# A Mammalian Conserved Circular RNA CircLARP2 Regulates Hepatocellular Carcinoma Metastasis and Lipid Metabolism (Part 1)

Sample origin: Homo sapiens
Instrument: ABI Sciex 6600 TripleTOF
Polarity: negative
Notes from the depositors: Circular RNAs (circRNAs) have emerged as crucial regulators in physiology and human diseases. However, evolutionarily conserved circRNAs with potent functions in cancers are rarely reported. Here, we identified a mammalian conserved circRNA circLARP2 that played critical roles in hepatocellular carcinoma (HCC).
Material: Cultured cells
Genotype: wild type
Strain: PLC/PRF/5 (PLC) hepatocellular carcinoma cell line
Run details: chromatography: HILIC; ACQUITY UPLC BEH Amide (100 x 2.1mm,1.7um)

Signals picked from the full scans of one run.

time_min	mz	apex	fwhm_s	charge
7.64	708.464	1.4e5	5	-
7.64	311.021	1.2e5	17	-
7.66	956.566	2.1e5	7	-
7.68	794.558	4.0e5	8	1
7.68	850.550	9.3e4	12	-
7.70	719.490	5.7e5	8	1
7.70	922.564	4.6e5	8	1
7.70	760.558	9.6e4	6	-
7.72	1167.705	1.1e6	8	1
7.72	1516.843	7.0e5	8	1
7.72	955.496	4.1e5	16	-
7.72	760.517	3.3e5	30	-
7.72	937.510	1.6e5	9	1
7.72	1017.466	1.5e5	11	1
7.72	1584.829	1.1e5	4	-
7.73	1211.638	2.8e5	5	1
7.73	1355.675	2.5e5	5	1
7.73	1235.688	2.4e5	5	1
7.73	1107.683	2.0e5	8	1
7.73	877.480	1.6e5	15	-
7.73	1062.681	1.1e5	4	-
7.75	887.509	1.0e6	17	1
7.75	1287.683	5.4e5	7	1
7.75	446.378	3.8e5	6	-
7.75	1209.669	1.9e5	5	-
7.75	1281.666	1.8e5	4	-
7.75	949.477	1.4e5	10	-
7.77	256.956	4.3e5	38	-
7.77	874.594	2.3e5	6	1
7.77	377.274	1.2e5	24	-
7.77	818.575	9.4e4	4	-
7.79	666.453	3.2e5	8	1
7.79	920.598	3.1e5	7	1
7.79	991.487	2.8e5	11	1
7.79	779.494	1.6e5	5	-
7.79	802.467	1.6e5	8	-
7.79	1059.477	9.6e4	10	-
7.81	923.501	7.0e5	10	1
7.81	777.496	4.0e5	9	-
7.81	736.528	3.8e5	8	1
7.81	766.527	3.2e5	11	-
7.81	1380.805	3.1e5	7	1
7.81	1494.058	2.3e5	4	1
7.81	744.522	2.3e5	9	-
7.81	939.473	1.8e5	9	-
7.81	1372.802	1.7e5	7	1
7.81	871.486	1.6e5	10	-
7.82	734.478	1.1e6	7	1
7.82	1394.076	1.0e6	6	1
7.82	849.496	9.0e5	9	1
7.82	709.509	6.5e5	9	1
7.82	917.484	6.1e5	10	1
7.82	1462.063	5.9e5	6	1
7.82	833.516	4.3e5	9	-
7.82	985.470	3.6e5	10	1
7.82	1020.651	3.6e5	7	1
7.82	1530.052	3.0e5	5	1
7.82	1134.645	1.9e5	9	-
7.82	803.499	1.8e5	9	-
7.82	804.513	1.6e5	6	-
7.82	564.406	1.6e5	7	-
7.82	913.472	1.6e5	6	-
7.82	719.877	1.4e5	5	-
7.82	233.155	9.6e4	32	-
7.84	762.512	5.9e5	13	1
7.84	1497.069	2.9e5	5	1
7.84	771.505	2.2e5	10	-
7.84	845.483	2.1e5	10	-
7.84	901.504	1.5e5	7	1
7.84	660.467	1.5e5	8	-
7.84	1054.461	1.3e5	5	-
7.84	812.504	1.0e5	7	-
7.86	890.520	8.3e5	7	1
7.86	820.574	4.5e5	7	1
7.86	410.365	1.8e5	7	-
7.86	864.461	1.7e5	7	-
7.86	952.490	1.2e5	8	-
7.86	339.201	1.0e5	25	-
7.88	831.507	1.1e6	8	1
7.88	949.512	5.2e5	5	-
7.88	958.508	2.9e5	9	1
7.88	738.510	1.0e5	8	-
7.89	832.581	5.2e5	8	1
7.89	778.519	3.9e5	7	1
7.89	813.495	3.1e5	12	1
7.89	1397.037	2.5e5	6	1
7.89	1465.028	1.7e5	5	1
7.89	372.903	1.5e5	15	-
7.91	946.575	2.1e5	6	-
7.91	806.462	1.2e5	11	-
7.93	858.476	1.2e6	6	1
7.93	712.470	5.0e5	7	1
7.93	926.463	4.4e5	7	1
7.93	920.447	3.9e5	6	1
7.93	1400.000	3.4e5	5	1
7.93	994.451	2.5e5	4	1
7.93	780.459	2.3e5	6	-
7.93	988.433	2.3e5	7	1
7.93	739.491	1.7e5	5	-
7.93	840.504	1.4e5	8	-
